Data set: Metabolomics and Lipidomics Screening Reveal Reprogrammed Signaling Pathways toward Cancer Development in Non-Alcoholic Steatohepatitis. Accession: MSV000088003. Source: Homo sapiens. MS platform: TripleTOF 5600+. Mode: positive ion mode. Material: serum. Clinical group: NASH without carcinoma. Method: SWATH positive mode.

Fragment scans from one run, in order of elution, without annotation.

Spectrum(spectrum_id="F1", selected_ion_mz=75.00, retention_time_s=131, mass_to_charge=[60.0443, 59.0571, 61.0401, 58.0646, 69.0461, 53.0020, 70.0660, 55.0546, 56.0492, 53.0403, 59.8607, 72.0804, 68.0483, 62.0434, 60.0780, 57.0550, 55.0197], I=[100, 89, 33, 10, 9, 8, 8, 7, 7, 5, 4, 4, 3, 2, 2, 2, 2])

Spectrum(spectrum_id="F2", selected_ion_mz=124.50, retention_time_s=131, mass_to_charge=[118.0867, 58.0647, 59.0720, 70.0653, 72.0817, 104.1079, 56.0490, 84.0437, 112.0516, 119.0896, 60.0810, 84.0815, 55.0545, 61.0103, 95.0246, 90.0561, 60.0454, 65.0378], I=[100, 90, 35, 32, 22, 20, 17, 12, 12, 11, 11, 10, 10, 10, 10, 9, 9, 5])

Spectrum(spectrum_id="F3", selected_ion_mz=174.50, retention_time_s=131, mass_to_charge=[70.0653, 162.1139, 118.0872, 157.0988, 84.0817, 143.1188, 130.0877, 85.0289, 145.0511, 135.0043, 169.0370, 163.0592, 158.0965, 116.0708, 56.0499, 103.0397, 59.0639, 127.0402], I=[100, 91, 81, 76, 66, 64, 57, 42, 39, 39, 32, 27, 22, 22, 20, 18, 18, 18])

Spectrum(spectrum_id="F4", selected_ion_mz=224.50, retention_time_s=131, mass_to_charge=[203.0535, 135.0032, 112.0511, 204.0584, 134.0337, 205.1603, 149.0259, 127.1241, 157.0972, 217.1227, 219.1763, 205.0581, 216.1348, 70.0651, 220.1830, 219.0260, 80.9476, 191.0387], I=[100, 45, 43, 20, 16, 8, 7, 7, 6, 6, 6, 5, 5, 5, 5, 4, 4, 4])

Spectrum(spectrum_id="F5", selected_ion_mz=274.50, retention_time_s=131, mass_to_charge=[149.0232, 258.1096, 221.0184, 104.1058, 203.0519, 135.0016, 80.9465, 124.9986, 262.1274, 112.0492, 150.0243, 184.0731, 86.0962, 150.9759, 266.0651, 134.0326, 225.0306, 162.0497], I=[100, 56, 55, 50, 48, 42, 27, 25, 22, 17, 13, 12, 12, 11, 11, 9, 8, 8])

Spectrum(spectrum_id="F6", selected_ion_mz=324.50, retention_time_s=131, mass_to_charge=[135.0025, 203.0533, 150.9756, 164.9190, 280.0936, 80.9471, 194.0221, 162.0506, 302.1246, 301.1394, 136.0060, 221.0170, 219.0276, 138.9065, 315.0058, 142.9401, 204.0545, 112.0508], I=[100, 52, 14, 12, 10, 9, 7, 6, 6, 6, 5, 5, 5, 5, 4, 4, 4, 4])

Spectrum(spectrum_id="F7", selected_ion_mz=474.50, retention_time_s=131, mass_to_charge=[135.0034, 112.0504, 203.0530, 359.0316, 228.0993, 455.1877, 429.0903, 445.1228, 341.0207, 250.0789, 280.0910, 304.9719, 150.9763, 164.9204, 314.7792, 342.0256, 207.0333, 315.0087], I=[100, 77, 63, 61, 50, 46, 45, 43, 43, 40, 36, 33, 28, 24, 24, 21, 20, 20])

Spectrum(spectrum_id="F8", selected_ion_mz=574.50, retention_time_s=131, mass_to_charge=[135.0011, 359.0309, 280.0911, 304.9716, 203.0508, 150.9754, 376.9265, 198.8593, 196.8658, 222.8786, 320.9467, 338.9200, 364.9298, 306.9671, 164.9215, 247.0142, 256.8192, 378.9194], I=[100, 63, 41, 41, 39, 35, 26, 24, 23, 21, 21, 20, 18, 16, 16, 16, 15, 15])

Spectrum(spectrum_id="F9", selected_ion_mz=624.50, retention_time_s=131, mass_to_charge=[610.1776, 355.0654, 359.0258, 135.0017, 203.0520, 304.9709, 611.1804, 150.9758, 280.0904, 436.8707, 256.8204, 431.0781, 320.9456, 254.8209, 612.1763, 356.0677, 221.0828, 462.8985], I=[100, 71, 68, 61, 59, 40, 38, 31, 27, 27, 25, 21, 21, 21, 21, 20, 19, 18])

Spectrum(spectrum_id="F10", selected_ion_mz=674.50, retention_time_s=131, mass_to_charge=[203.0552, 359.0301, 383.1193, 219.0296, 135.0032, 304.9797, 320.9582, 280.0913, 496.8391, 494.8463, 150.9798, 314.7776, 480.8637, 598.7752, 362.9328, 429.0861, 316.7792, 653.8052], I=[100, 57, 39, 24, 24, 22, 17, 15, 15, 13, 13, 13, 13, 12, 12, 12, 12, 12])

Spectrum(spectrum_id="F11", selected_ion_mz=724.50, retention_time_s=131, mass_to_charge=[203.0512, 359.0263, 219.0266, 383.1128, 280.0944, 304.9720, 534.9073, 135.0011, 714.7031, 366.8395, 529.7805, 542.7366, 370.7443, 322.9450, 388.7074, 706.7163, 362.9318, 350.9010], I=[100, 55, 30, 29, 23, 21, 18, 16, 16, 14, 14, 13, 13, 13, 13, 12, 12, 12])

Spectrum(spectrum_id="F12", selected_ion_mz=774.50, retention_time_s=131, mass_to_charge=[203.0534, 383.1174, 359.0314, 219.0294, 758.2239, 756.9493, 760.2246, 548.6209, 520.9514, 384.1253, 416.9910, 759.2258, 204.0568, 430.7015, 600.7957, 364.9393, 304.9788, 767.8007], I=[100, 67, 37, 28, 27, 23, 20, 19, 18, 18, 18, 15, 14, 14, 14, 14, 14, 14])

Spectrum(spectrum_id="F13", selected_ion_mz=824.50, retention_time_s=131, mass_to_charge=[203.0541, 383.1116, 359.0329, 219.0315, 644.6891, 800.7720, 639.7159, 816.8579, 820.8096, 812.4070, 806.7053, 664.7737, 814.8896, 390.0511, 598.7870, 375.0113, 816.7238, 802.6313], I=[100, 62, 60, 34, 28, 26, 24, 23, 21, 21, 21, 21, 20, 20, 20, 20, 19, 19])

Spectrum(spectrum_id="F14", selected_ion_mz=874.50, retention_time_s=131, mass_to_charge=[203.0531, 359.0322, 383.1133, 219.0287, 854.8239, 856.8259, 280.0913, 853.7556, 494.8309, 520.8245, 522.5977, 496.8575, 674.7166, 375.0043, 602.6962, 474.9607, 304.9819, 658.6553], I=[100, 36, 28, 25, 19, 18, 16, 16, 16, 15, 14, 13, 13, 13, 12, 12, 12, 11])

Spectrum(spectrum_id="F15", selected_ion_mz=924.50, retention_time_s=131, mass_to_charge=[383.1175, 203.0536, 219.0309, 741.7938, 906.5558, 728.6794, 384.1210, 796.4144, 922.0398, 570.7830, 540.7894, 907.5455, 508.7813, 691.7816, 742.4504, 739.9167, 901.6581, 764.6369], I=[100, 73, 37, 28, 26, 18, 17, 17, 17, 16, 16, 15, 15, 14, 14, 14, 14, 14])

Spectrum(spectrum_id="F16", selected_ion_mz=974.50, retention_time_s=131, mass_to_charge=[383.1128, 203.0527, 874.6687, 967.5544, 219.0245, 860.6633, 970.8130, 964.6649, 958.5690, 969.6251, 955.7179, 959.5836, 915.7562, 818.8209, 860.8925, 811.7247, 954.8978, 912.5568], I=[100, 74, 65, 59, 52, 42, 41, 40, 36, 36, 36, 36, 36, 36, 34, 33, 32, 31])

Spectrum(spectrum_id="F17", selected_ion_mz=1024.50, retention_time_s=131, mass_to_charge=[853.7496, 203.0516, 383.1175, 1010.6564, 219.0230, 1021.7301, 1013.7947, 1000.7255, 802.4020, 796.4619, 1020.6036, 1008.9501, 1006.7341, 1004.5228, 1010.8293, 861.5099, 822.7482, 818.5611], I=[100, 97, 89, 63, 57, 52, 52, 51, 51, 51, 49, 46, 46, 46, 43, 42, 41, 41])

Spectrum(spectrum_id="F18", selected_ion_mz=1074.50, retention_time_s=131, mass_to_charge=[203.0506, 383.1192, 219.0258, 384.1235, 1065.6748, 1035.7517, 971.6823, 832.7391, 1050.6349, 973.4924, 716.6131, 1067.7360, 1066.6940, 266.0509, 894.6856, 832.3653, 204.0574, 936.4778], I=[100, 92, 52, 29, 27, 24, 23, 21, 21, 20, 19, 18, 18, 17, 17, 15, 15, 14])

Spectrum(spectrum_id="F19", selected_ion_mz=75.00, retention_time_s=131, mass_to_charge=[60.0444, 59.0575, 61.0394, 53.0020, 55.0543, 58.0636, 57.0574, 69.0432, 70.0653, 56.0487, 72.0799, 65.0368], I=[100, 63, 29, 10, 8, 8, 7, 7, 5, 5, 4, 4])

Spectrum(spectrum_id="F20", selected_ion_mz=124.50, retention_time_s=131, mass_to_charge=[118.0874, 58.0654, 59.0724, 70.0659, 72.0811, 84.0449, 104.1074, 56.0496, 112.0512, 119.0904, 90.0554, 55.0545, 84.0812, 60.0809, 60.0453, 116.0712, 61.0110, 95.0245], I=[100, 85, 35, 31, 21, 17, 17, 17, 12, 12, 10, 9, 9, 9, 7, 7, 7, 7])

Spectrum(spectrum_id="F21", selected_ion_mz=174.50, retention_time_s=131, mass_to_charge=[70.0643, 162.1132, 157.0975, 84.0793, 118.0853, 85.0275, 130.0871, 143.1179, 135.0025, 145.0506, 163.0601, 116.0699, 169.0351, 127.0381, 103.0366, 56.0489, 158.0965, 59.0595], I=[100, 85, 70, 69, 68, 53, 53, 48, 37, 31, 28, 25, 24, 21, 21, 21, 20, 19])

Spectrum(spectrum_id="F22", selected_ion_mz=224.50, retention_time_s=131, mass_to_charge=[203.0518, 135.0027, 112.0506, 204.0565, 205.1582, 134.0324, 149.0230, 205.0606, 219.1750, 159.0658, 220.1827, 217.1259, 219.0303, 177.0569, 157.0958, 191.0239, 127.1220, 214.0886], I=[100, 46, 43, 32, 15, 11, 10, 9, 8, 7, 7, 6, 6, 5, 5, 5, 5, 4])

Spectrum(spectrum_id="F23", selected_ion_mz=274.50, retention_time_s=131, mass_to_charge=[149.0235, 258.1088, 221.0195, 203.0528, 104.1053, 135.0011, 80.9464, 124.9997, 150.0253, 262.1284, 86.0952, 134.0304, 112.0495, 225.0348, 184.0724, 150.9770, 205.0866, 82.9439], I=[100, 49, 48, 45, 40, 38, 25, 23, 12, 12, 11, 11, 10, 10, 9, 8, 8, 7])

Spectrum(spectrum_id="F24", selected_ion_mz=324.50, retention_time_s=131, mass_to_charge=[135.0034, 203.0546, 150.9772, 164.9232, 302.1229, 162.0504, 80.9479, 280.0934, 221.0216, 194.0244, 142.9391, 270.9727, 197.9289, 136.0069, 134.0310, 138.9069, 191.0416, 204.0586], I=[100, 53, 13, 9, 8, 8, 8, 8, 6, 6, 5, 4, 4, 4, 4, 3, 3, 3])

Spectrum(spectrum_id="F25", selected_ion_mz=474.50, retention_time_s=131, mass_to_charge=[135.0033, 203.0535, 112.0501, 359.0311, 445.1209, 341.0203, 429.0838, 228.0968, 430.0869, 280.0917, 455.1876, 221.0837, 164.9236, 250.0788, 318.9663, 207.0333, 150.9781, 342.0219], I=[100, 78, 63, 59, 58, 57, 47, 41, 30, 28, 27, 27, 25, 25, 24, 24, 23, 23])

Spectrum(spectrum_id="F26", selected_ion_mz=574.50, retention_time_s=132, mass_to_charge=[359.0309, 135.0017, 304.9713, 280.0912, 203.0520, 315.0016, 150.9753, 198.8616, 416.9969, 256.8217, 196.8653, 378.9220, 376.9220, 222.8826, 364.9346, 374.7422, 338.9214, 247.0150], I=[100, 81, 47, 46, 39, 37, 36, 34, 27, 27, 26, 26, 22, 21, 20, 19, 19, 18])

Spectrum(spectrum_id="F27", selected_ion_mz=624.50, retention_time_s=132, mass_to_charge=[610.1875, 355.0716, 359.0330, 203.0528, 135.0032, 280.0933, 611.1881, 612.1823, 304.9810, 256.8236, 150.9776, 320.9534, 306.9746, 613.1855, 315.0089, 356.0744, 254.8227, 258.8196], I=[100, 74, 67, 63, 53, 50, 45, 43, 40, 33, 30, 27, 26, 25, 23, 23, 22, 22])

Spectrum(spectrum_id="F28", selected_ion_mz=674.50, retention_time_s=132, mass_to_charge=[203.0515, 359.0289, 280.0920, 304.9753, 135.0031, 429.0904, 542.9288, 383.1169, 374.9980, 256.8239, 247.0175, 306.9732, 312.7737, 494.8337, 658.9883, 652.8403, 362.9264, 508.8260], I=[100, 84, 62, 52, 51, 42, 35, 32, 32, 30, 29, 28, 27, 27, 26, 26, 26, 25])

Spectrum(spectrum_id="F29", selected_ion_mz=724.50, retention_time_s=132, mass_to_charge=[203.0516, 383.1149, 359.0293, 219.0256, 704.8773, 304.9766, 280.0907, 532.9089, 135.0005, 715.7668, 375.0022, 706.7621, 719.8882, 714.8037, 529.0203, 712.6587, 708.7897, 676.7942], I=[100, 59, 50, 37, 36, 35, 35, 26, 25, 21, 20, 19, 19, 19, 18, 18, 18, 17])

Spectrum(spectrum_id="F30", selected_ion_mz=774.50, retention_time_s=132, mass_to_charge=[203.0517, 359.0300, 383.1179, 758.2164, 219.0248, 544.9785, 304.9729, 612.7498, 592.8942, 764.9105, 504.8646, 608.5804, 746.6348, 580.8010, 606.5757, 764.7999, 759.2184, 529.0012], I=[100, 61, 58, 44, 34, 27, 24, 23, 21, 21, 19, 19, 19, 18, 18, 17, 17, 17])
